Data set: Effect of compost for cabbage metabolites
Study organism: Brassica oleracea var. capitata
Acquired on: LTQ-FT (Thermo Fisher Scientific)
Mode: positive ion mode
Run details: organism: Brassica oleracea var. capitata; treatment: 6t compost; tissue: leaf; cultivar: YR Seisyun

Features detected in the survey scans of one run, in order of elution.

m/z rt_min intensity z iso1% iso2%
555.175 51.15 1.1e4 - - -
562.363 51.15 9.3e3 - - -
382.029 51.18 4.0e4 - - -
946.647 51.18 1.3e4 - - -
710.485 51.18 1.2e4 - - -
533.289 51.20 2.9e4 - - -
1102.773 51.20 8.0e3 - - -
1066.640 51.23 1.3e4 - - -
1200.764 51.23 7.7e3 - - -
336.326 51.27 3.1e4 - - -
1119.768 51.27 9.7e3 - - -
1124.722 51.30 4.0e4 - - -
1101.767 51.30 1.1e4 - - -
810.458 51.30 9.9e3 - - -
628.170 51.30 7.6e3 - - -
188.019 51.33 3.3e4 - - -
376.022 51.33 2.2e4 - - -
1177.198 51.33 1.9e4 - - -
378.018 51.33 1.8e4 - - -
658.510 51.33 1.8e4 - - -
1176.697 51.36 2.8e4 - - -
780.538 51.36 1.2e4 - - -
924.272 51.36 1.2e4 - - -
732.482 51.36 1.0e4 - - -
796.521 51.39 2.7e4 - - -
366.272 51.39 2.3e4 2 42 -
377.046 51.39 1.4e4 - - -
117.590 51.39 1.3e4 - - -
378.049 51.39 1.0e4 - - -
366.282 51.42 2.4e4 - - -
366.275 51.42 1.6e4 2 59 -
189.019 51.42 1.3e4 - - -
570.509 51.42 9.2e3 - - -
1118.794 51.42 9.1e3 - - -
1464.122 51.45 3.1e4 1 87 49
1133.743 51.45 2.0e4 - - -
223.472 51.45 1.4e4 - - -
727.347 51.45 9.6e3 - - -
1102.637 51.45 7.6e3 - - -
1340.838 51.49 3.7e4 1 69 32
732.593 51.49 2.5e4 1 56 -
377.032 51.49 1.9e4 - - -
886.557 51.49 1.6e4 - - -
614.483 51.49 1.6e4 - - -
541.281 51.49 1.3e4 - - -
366.290 51.49 9.9e3 - - -
1000.286 51.52 8.9e3 - - -
1104.708 51.52 7.4e3 - - -
378.018 51.55 2.2e4 - - -
754.545 51.55 2.1e4 - - -
732.500 51.55 1.7e4 1 46 -
382.029 51.58 3.5e4 - - -
1176.195 51.58 2.2e4 - - -
570.458 51.58 1.9e4 1 51 -
782.560 51.58 1.4e4 - - -
1121.734 51.58 1.3e4 - - -
710.483 51.58 8.7e3 - - -
727.334 51.58 8.7e3 - - -
702.539 51.58 7.4e3 - - -
1371.382 51.61 2.2e4 - - -
826.558 51.61 8.4e3 - - -
628.172 51.61 8.0e3 - - -
125.347 51.61 7.0e3 - - -
308.000 51.64 4.7e4 - - -
188.020 51.64 4.0e4 - - -
376.021 51.64 2.4e4 - - -
609.238 51.64 1.6e4 - - -
117.590 51.64 1.5e4 - - -
309.997 51.67 3.6e4 - - -
304.641 51.67 1.9e4 - - -
818.916 51.67 1.1e4 - - -
1123.506 51.67 9.3e3 - - -
794.505 51.74 1.5e4 - - -
117.590 51.74 1.4e4 - - -
641.271 51.74 1.4e4 - - -
630.191 51.74 1.2e4 - - -
610.307 51.74 1.1e4 - - -
223.467 51.74 8.5e3 - - -
561.861 51.76 1.5e4 - - -
612.288 51.76 1.0e4 - - -
236.182 51.79 3.6e4 - - -
617.514 51.79 1.4e4 - - -
810.437 51.79 1.1e4 - - -
810.955 51.79 9.0e3 - - -
470.357 51.82 1.5e4 - - -
378.049 51.82 1.0e4 - - -
117.591 51.82 9.6e3 - - -
1101.773 51.82 7.9e3 - - -
308.001 51.85 4.5e4 - - -
780.527 51.85 3.0e4 1 45 -
885.553 51.85 2.9e4 - - -
189.018 51.85 2.0e4 - - -
666.603 51.85 2.0e4 - - -
745.489 51.85 1.8e4 - - -
643.588 51.88 3.0e4 1 48 -
526.431 51.88 1.7e4 - - -
311.995 51.88 1.5e4 - - -
1124.796 51.88 1.1e4 - - -
1107.678 51.91 1.6e4 - - -
1125.760 51.91 1.3e4 - - -
223.470 51.91 9.9e3 - - -
235.184 51.94 4.2e4 - - -
999.558 51.94 3.3e4 1 68 -
797.597 51.94 1.2e4 - - -
1085.692 51.94 1.1e4 - - -
304.636 51.94 1.0e4 - - -
391.290 51.94 1.0e4 - - -
1139.617 51.94 9.7e3 - - -
1253.529 51.94 7.6e3 - - -
392.287 51.96 3.4e4 - - -
117.589 51.96 1.6e4 - - -
391.274 51.96 1.4e4 - - -
1383.399 51.96 1.1e4 - - -
309.997 51.99 3.2e4 - - -
608.268 51.99 1.2e4 - - -
235.165 51.99 8.6e3 - - -
796.594 52.02 2.3e4 - - -
1368.384 52.02 2.0e4 - - -
1104.706 52.02 9.1e3 - - -
796.521 52.05 2.7e4 - - -
1122.645 52.05 1.7e4 - - -
562.328 52.05 1.6e4 - - -
843.657 52.05 1.2e4 - - -
430.371 52.05 1.2e4 - - -
383.033 52.05 7.5e3 - - -
377.046 52.08 1.2e4 - - -
1123.825 52.08 9.1e3 - - -
625.457 52.08 8.5e3 - - -
843.699 52.08 7.3e3 - - -
382.037 52.08 7.3e3 - - -
702.214 52.11 3.7e4 1 43 -
956.573 52.11 1.1e4 - - -
1121.734 52.11 8.5e3 - - -
382.029 52.14 3.7e4 - - -
188.019 52.14 3.0e4 - - -
376.021 52.14 1.9e4 - - -
824.553 52.14 1.9e4 - - -
818.414 52.14 1.5e4 - - -
609.238 52.14 1.2e4 - - -
1140.699 52.14 1.2e4 - - -
810.454 52.14 7.5e3 - - -
482.405 52.17 2.4e4 - - -
924.272 52.17 1.2e4 - - -
470.357 52.17 1.1e4 - - -
189.020 52.17 8.9e3 - - -
726.345 52.19 2.2e4 - - -
843.629 52.19 1.3e4 - - -
304.647 52.19 8.0e3 - - -
851.253 52.22 1.4e4 - - -
1102.634 52.22 8.4e3 - - -
569.830 52.22 7.9e3 - - -
1370.383 52.25 2.8e4 - - -
961.586 52.25 2.5e4 1 61 -
610.297 52.25 1.5e4 - - -
1384.399 52.25 1.4e4 - - -
866.462 52.25 1.2e4 - - -
497.111 52.25 1.2e4 - - -
376.051 52.25 9.1e3 - - -
842.625 52.28 2.5e4 - - -
842.653 52.28 2.0e4 - - -
776.233 52.28 2.0e4 - - -
609.270 52.28 2.0e4 - - -
1231.750 52.28 1.6e4 2 82 -
235.185 52.28 1.3e4 - - -
237.187 52.28 8.9e3 - - -
308.000 52.31 4.1e4 1 16 -
864.655 52.31 2.1e4 1 71 -
117.589 52.31 1.7e4 - - -
1140.580 52.31 1.5e4 - - -
1450.949 52.31 1.1e4 - - -
377.046 52.34 1.2e4 - - -
727.348 52.37 1.3e4 - - -
189.019 52.41 1.7e4 - - -
810.940 52.41 1.2e4 - - -
1124.799 52.41 1.0e4 - - -
1101.634 52.41 8.6e3 - - -
1369.384 52.43 2.4e4 - - -
999.291 52.43 1.2e4 - - -
778.512 52.46 3.6e4 1 48 23
783.466 52.46 2.2e4 - - -
376.022 52.46 1.9e4 - - -
378.018 52.46 1.8e4 - - -
761.484 52.46 1.5e4 - - -
555.175 52.46 1.2e4 - - -
842.714 52.46 8.4e3 - - -
615.498 52.49 4.4e4 - - -
1123.535 52.49 2.9e4 - - -
561.827 52.49 2.5e4 - - -
1218.773 52.49 1.0e4 - - -
1231.248 52.49 8.8e3 - - -
1123.825 52.49 8.7e3 - - -
830.672 52.49 7.4e3 - - -
309.997 52.52 3.0e4 - - -
1014.500 52.52 1.6e4 - - -
729.371 52.52 9.8e3 - - -
1118.766 52.52 9.2e3 - - -
926.270 52.52 7.0e3 - - -
188.021 52.55 2.4e4 - - -
1385.825 52.55 2.3e4 - - -
189.018 52.55 1.7e4 - - -
1451.950 52.55 1.1e4 - - -
1295.368 52.55 1.0e4 - - -
842.594 52.55 8.7e3 - - -
117.590 52.57 1.6e4 - - -
794.561 52.57 1.2e4 1 68 -
1385.399 52.57 1.1e4 - - -
818.915 52.57 1.0e4 - - -
788.626 52.57 9.1e3 - - -
188.019 52.60 2.9e4 - - -
303.652 52.60 1.7e4 - - -
815.508 52.60 1.5e4 - - -
608.252 52.60 1.2e4 - - -
727.347 52.60 1.1e4 - - -
304.144 52.60 1.1e4 - - -
816.612 52.60 8.2e3 - - -
303.647 52.63 4.9e4 2 42 -
608.307 52.63 3.9e4 - - -
1213.579 52.63 1.9e4 - - -
794.536 52.63 1.7e4 - - -
235.165 52.63 1.4e4 - - -
925.272 52.63 1.2e4 - - -
562.846 52.63 9.2e3 - - -
1215.565 52.66 2.9e4 - - -
616.502 52.66 2.3e4 - - -
629.273 52.66 1.8e4 - - -
303.639 52.69 2.2e4 2 51 -
1372.382 52.69 1.6e4 - - -
303.650 52.69 1.5e4 - - -
1016.496 52.69 1.2e4 - - -
811.401 52.69 1.1e4 - - -
724.334 52.69 8.0e3 - - -
726.344 52.72 3.3e4 - - -
655.276 52.72 2.4e4 - - -
1386.830 52.72 1.9e4 - - -
810.437 52.72 1.2e4 - - -
303.634 52.72 7.7e3 - - -
799.534 52.75 3.6e4 1 50 -
562.344 52.75 2.3e4 - - -
303.642 52.75 1.7e4 - - -
796.584 52.75 1.6e4 - - -
777.552 52.75 1.1e4 - - -
607.249 52.77 2.9e4 - - -
1216.570 52.77 2.3e4 1 51 -
117.590 52.77 1.4e4 - - -
311.995 52.77 1.3e4 - - -
822.538 52.77 1.3e4 - - -
724.337 52.77 1.1e4 - - -
998.290 52.77 1.1e4 - - -
606.284 52.77 9.5e3 - - -
1332.646 52.77 9.1e3 - - -
376.051 52.77 8.6e3 - - -
1121.734 52.77 8.4e3 - - -
1124.721 52.80 4.9e4 - - -
223.472 52.80 8.0e3 - - -
376.021 52.83 1.8e4 - - -
851.253 52.83 1.3e4 - - -
539.631 52.83 1.1e4 - - -
1124.510 52.83 7.2e3 - - -
1123.794 52.86 1.5e4 - - -
728.333 52.86 8.2e3 - - -
381.035 52.89 4.3e4 - - -
308.000 52.89 3.5e4 - - -
1124.757 52.89 2.9e4 - - -
469.354 52.91 2.2e4 - - -
378.018 52.91 1.1e4 - - -
223.469 52.91 8.4e3 - - -
235.165 52.96 2.6e4 - - -
810.456 52.96 1.0e4 - - -
556.173 52.99 1.5e4 - - -
1015.500 52.99 1.4e4 - - -
865.658 52.99 1.2e4 - - -
304.646 52.99 7.6e3 - - -
1140.577 53.02 1.6e4 1 52 -
377.047 53.02 1.0e4 - - -
1101.611 53.02 8.3e3 - - -
303.652 53.02 7.2e3 - - -
1124.797 53.05 1.3e4 - - -
308.000 53.07 3.6e4 - - -
189.018 53.07 1.7e4 - - -
817.661 53.10 4.5e4 - - -
309.997 53.10 3.2e4 - - -
188.019 53.10 2.6e4 - - -
235.186 53.10 1.3e4 - - -
379.047 53.10 1.1e4 - - -
816.679 53.10 7.2e3 - - -
1123.753 53.13 4.2e4 - - -
816.639 53.13 1.8e4 1 43 -
609.259 53.15 3.5e4 - - -
363.181 53.15 2.0e4 - - -
726.299 53.15 1.7e4 1 42 -
117.590 53.15 1.3e4 - - -
561.843 53.18 3.8e4 1 22 -
1125.614 53.18 2.3e4 - - -
1121.642 53.20 2.2e4 - - -
1140.698 53.20 1.0e4 - - -
728.366 53.23 4.4e4 - - -
378.018 53.23 1.6e4 - - -
796.595 53.23 1.5e4 - - -
189.018 53.23 1.3e4 - - -
777.234 53.23 1.1e4 - - -
235.165 53.26 4.2e4 - - -
1218.777 53.26 1.8e4 - - -
1139.618 53.26 1.7e4 - - -
724.493 53.26 1.3e4 - - -
1318.758 53.26 1.3e4 - - -
816.614 53.26 1.2e4 1 56 -
818.664 53.26 1.2e4 - - -
562.830 53.26 8.7e3 - - -
237.187 53.26 7.6e3 - - -
1139.574 53.28 2.2e4 - - -
628.499 53.28 1.4e4 - - -
810.437 53.28 1.0e4 - - -
641.270 53.28 9.5e3 - - -
1141.594 53.28 7.1e3 - - -
494.120 53.31 1.1e4 - - -
497.111 53.34 1.6e4 - - -
1317.755 53.34 1.3e4 - - -
1383.402 53.34 1.2e4 - - -
696.350 53.34 9.8e3 - - -
188.019 53.36 2.8e4 - - -
430.371 53.36 2.0e4 - - -
555.175 53.36 1.0e4 - - -
826.559 53.36 9.2e3 - - -
189.019 53.36 7.9e3 - - -
727.348 53.39 1.8e4 - - -
838.639 53.39 1.3e4 - - -
117.589 53.39 1.3e4 - - -
827.492 53.39 1.2e4 - - -
610.296 53.39 1.2e4 - - -
1089.522 53.39 9.1e3 - - -
630.192 53.39 8.4e3 - - -
188.020 53.42 2.8e4 - - -
376.022 53.42 2.5e4 - - -
1124.538 53.42 2.3e4 - - -
1123.507 53.42 1.4e4 - - -
380.025 53.42 1.0e4 - - -
644.591 53.42 9.4e3 - - -
378.049 53.42 8.9e3 - - -
308.000 53.44 3.3e4 - - -
562.320 53.44 1.7e4 - - -
377.033 53.44 1.3e4 - - -
1139.731 53.44 1.3e4 - - -
811.402 53.44 1.2e4 - - -
363.164 53.44 7.5e3 - - -
822.538 53.47 1.1e4 - - -
493.117 53.50 4.3e4 - - -
726.391 53.50 2.6e4 - - -
235.165 53.52 4.6e4 1 16 -
726.408 53.52 8.1e3 - - -
382.029 53.55 2.8e4 - - -
1127.692 53.55 1.4e4 - - -
886.557 53.55 1.1e4 - - -
363.189 53.55 1.0e4 - - -
610.212 53.55 7.0e3 - - -
561.818 53.58 3.0e4 - - -
726.343 53.60 3.0e4 - - -
727.328 53.60 2.4e4 - - -
609.269 53.60 1.9e4 - - -
363.171 53.60 1.7e4 - - -
363.174 53.60 1.4e4 - - -
839.641 53.60 9.1e3 - - -
308.000 53.63 3.3e4 - - -
727.395 53.63 1.3e4 - - -
1382.399 53.63 9.4e3 - - -
382.029 53.66 2.6e4 - - -
727.511 53.66 1.9e4 - - -
189.018 53.66 1.6e4 - - -
852.250 53.66 1.1e4 - - -
1444.404 53.66 1.1e4 - - -
1121.734 53.66 8.7e3 - - -
309.997 53.69 2.9e4 - - -
377.046 53.69 1.2e4 - - -
1015.500 53.69 1.2e4 - - -
1140.732 53.69 7.2e3 - - -
599.409 53.71 1.7e4 - - -
376.021 53.71 1.3e4 - - -
352.259 53.71 8.8e3 - - -
1142.660 53.74 2.4e4 - - -
641.271 53.74 1.1e4 - - -
825.556 53.77 2.3e4 - - -
188.019 53.77 2.3e4 - - -
1385.398 53.77 1.2e4 - - -
1105.668 53.79 4.7e4 - - -
630.191 53.79 1.1e4 - - -
829.508 53.79 9.4e3 - - -
816.641 53.79 9.3e3 - - -
810.938 53.79 8.8e3 - - -
561.804 53.79 7.9e3 - - -
374.569 53.82 9.2e3 - - -
1016.497 53.82 9.1e3 - - -
824.553 53.85 4.0e4 - - -
188.019 53.85 2.6e4 - - -
380.038 53.85 1.9e4 - - -
376.021 53.85 1.5e4 - - -
731.463 53.85 1.5e4 - - -
780.553 53.85 1.3e4 - - -
999.290 53.85 8.4e3 - - -
309.997 53.88 2.6e4 - - -
1066.642 53.88 9.4e3 - - -
726.507 53.90 4.8e4 - - -
